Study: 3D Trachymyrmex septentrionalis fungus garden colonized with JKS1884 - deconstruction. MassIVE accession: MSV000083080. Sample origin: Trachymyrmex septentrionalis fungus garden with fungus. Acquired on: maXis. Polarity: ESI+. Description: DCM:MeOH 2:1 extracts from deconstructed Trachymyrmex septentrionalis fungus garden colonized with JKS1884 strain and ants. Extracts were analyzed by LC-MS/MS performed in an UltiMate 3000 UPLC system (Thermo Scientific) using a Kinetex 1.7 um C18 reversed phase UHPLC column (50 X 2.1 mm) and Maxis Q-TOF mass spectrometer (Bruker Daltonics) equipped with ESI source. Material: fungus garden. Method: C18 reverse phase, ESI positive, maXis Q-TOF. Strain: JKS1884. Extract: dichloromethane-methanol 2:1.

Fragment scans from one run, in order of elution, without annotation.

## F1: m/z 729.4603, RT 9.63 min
peak 120.9689 I=15 | peak 173.0964 I=10 | peak 175.1116 I=10 | peak 193.0456 I=6 | peak 201.1279 I=8 | peak 219.0054 I=10 | peak 233.1535 I=24 | peak 264.2649 I=6 | peak 278.0178 I=7 | peak 291.0210 I=24 | peak 291.2397 I=7 | peak 300.2938 I=7 | peak 303.1033 I=8 | peak 313.2723 I=6 | peak 415.2221 I=14 | peak 433.2281 I=16 | peak 441.2148 I=20 | peak 442.2243 I=10 | peak 497.2804 I=100 | peak 498.2780 I=37 | peak 499.2816 I=10 | peak 501.3605 I=22 | peak 575.4964 I=9 | peak 597.4887 I=22 | peak 599.3307 I=24 | peak 613.4863 I=16 | peak 614.4713 I=10 | peak 695.4532 I=7

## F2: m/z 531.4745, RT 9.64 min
peak 233.1608 I=1 | peak 249.1520 I=1 | peak 270.3203 I=1 | peak 278.2869 I=1 | peak 282.3211 I=1 | peak 284.3302 I=3 | peak 363.1716 I=1 | peak 459.4034 I=1 | peak 529.3889 I=2 | peak 529.4560 I=14 | peak 531.4743 I=100

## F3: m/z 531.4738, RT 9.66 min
peak 284.3288 I=5 | peak 529.4570 I=45 | peak 529.5564 I=2 | peak 531.4745 I=100

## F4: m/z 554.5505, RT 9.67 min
peak 163.1496 I=5 | peak 199.1000 I=7 | peak 226.2263 I=4 | peak 255.2082 I=4 | peak 267.2665 I=5 | peak 272.2829 I=6 | peak 282.2809 I=6 | peak 283.2816 I=7 | peak 284.3324 I=4 | peak 296.3305 I=87 | peak 297.3377 I=18 | peak 298.2729 I=5 | peak 298.3029 I=5 | peak 300.3267 I=18 | peak 301.3187 I=10 | peak 314.2993 I=5 | peak 333.1441 I=5 | peak 352.3870 I=9 | peak 356.3865 I=74 | peak 357.3946 I=14 | peak 384.7968 I=5 | peak 398.4311 I=5 | peak 534.6055 I=13 | peak 551.6223 I=44 | peak 552.5477 I=6 | peak 552.6093 I=100

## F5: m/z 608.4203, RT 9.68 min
peak 267.2697 I=6 | peak 296.3283 I=6 | peak 323.3321 I=5 | peak 352.3869 I=4 | peak 606.6568 I=87 | peak 608.4171 I=100

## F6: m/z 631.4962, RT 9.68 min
peak 362.1827 I=5 | peak 418.2555 I=11 | peak 420.2530 I=4 | peak 474.3128 I=100 | peak 475.3127 I=31 | peak 476.3211 I=5 | peak 530.3748 I=53 | peak 531.3777 I=13 | peak 532.3819 I=5 | peak 586.4352 I=40 | peak 587.4414 I=16

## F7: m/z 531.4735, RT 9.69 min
peak 95.0820 I=5 | peak 131.0681 I=4 | peak 195.0991 I=5 | peak 249.2593 I=5 | peak 263.1387 I=4 | peak 275.2723 I=4 | peak 284.3020 I=6 | peak 284.3410 I=8 | peak 292.1306 I=4 | peak 373.2705 I=4 | peak 443.8214 I=4 | peak 451.7943 I=4 | peak 457.1388 I=6 | peak 512.4675 I=5 | peak 528.5657 I=5 | peak 529.4550 I=100 | peak 529.5673 I=4 | peak 531.4736 I=90

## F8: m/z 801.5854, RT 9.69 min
peak 181.0483 I=17 | peak 195.0970 I=16 | peak 240.0603 I=8 | peak 265.1411 I=12 | peak 309.1302 I=11 | peak 317.1902 I=9 | peak 335.2182 I=14 | peak 407.2088 I=8 | peak 436.2778 I=18 | peak 449.2851 I=10 | peak 457.2639 I=9 | peak 461.3557 I=27 | peak 489.3543 I=36 | peak 505.3511 I=25 | peak 527.3469 I=14 | peak 545.3397 I=10 | peak 561.3747 I=20 | peak 589.4570 I=9 | peak 661.4637 I=16 | peak 672.5002 I=17 | peak 673.4462 I=11 | peak 713.4968 I=100 | peak 714.4999 I=59 | peak 715.4958 I=15 | peak 783.5764 I=22 | peak 784.5739 I=8 | peak 799.5594 I=10 | peak 801.5888 I=55

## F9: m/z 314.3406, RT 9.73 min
peak 114.1283 I=4 | peak 156.1755 I=4 | peak 184.2043 I=7 | peak 212.2398 I=4 | peak 226.2503 I=12 | peak 244.2586 I=8 | peak 282.3150 I=100 | peak 283.3186 I=24 | peak 314.3398 I=14

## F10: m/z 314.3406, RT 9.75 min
peak 184.2117 I=6 | peak 198.2222 I=5 | peak 199.2254 I=4 | peak 226.2509 I=18 | peak 240.2720 I=4 | peak 254.2857 I=4 | peak 268.3008 I=7 | peak 282.3139 I=100 | peak 283.3180 I=30 | peak 314.3418 I=18

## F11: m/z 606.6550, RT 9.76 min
peak 110.0978 I=2 | peak 151.1472 I=1 | peak 244.2649 I=2 | peak 257.1911 I=2 | peak 263.2375 I=2 | peak 267.2704 I=6 | peak 282.3169 I=3 | peak 284.3284 I=4 | peak 296.3311 I=4 | peak 298.3471 I=2 | peak 300.3257 I=3 | peak 301.3247 I=2 | peak 312.3569 I=2 | peak 323.3269 I=10 | peak 328.3506 I=3 | peak 340.3930 I=3 | peak 352.3512 I=2 | peak 352.3962 I=4 | peak 354.3784 I=2 | peak 489.4029 I=1 | peak 590.6584 I=4 | peak 591.6674 I=1 | peak 603.4308 I=2 | peak 603.4791 I=2 | peak 604.5028 I=2 | peak 604.6410 I=2 | peak 604.6779 I=3 | peak 606.6531 I=100

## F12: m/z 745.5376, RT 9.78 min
peak 225.1106 I=5 | peak 333.2085 I=6 | peak 335.2169 I=61 | peak 336.2238 I=9 | peak 433.3076 I=100 | peak 434.3113 I=21 | peak 435.3111 I=4 | peak 497.2751 I=10 | peak 657.4506 I=7 | peak 727.5201 I=6 | peak 728.5403 I=4 | peak 743.5408 I=6 | peak 745.5341 I=66
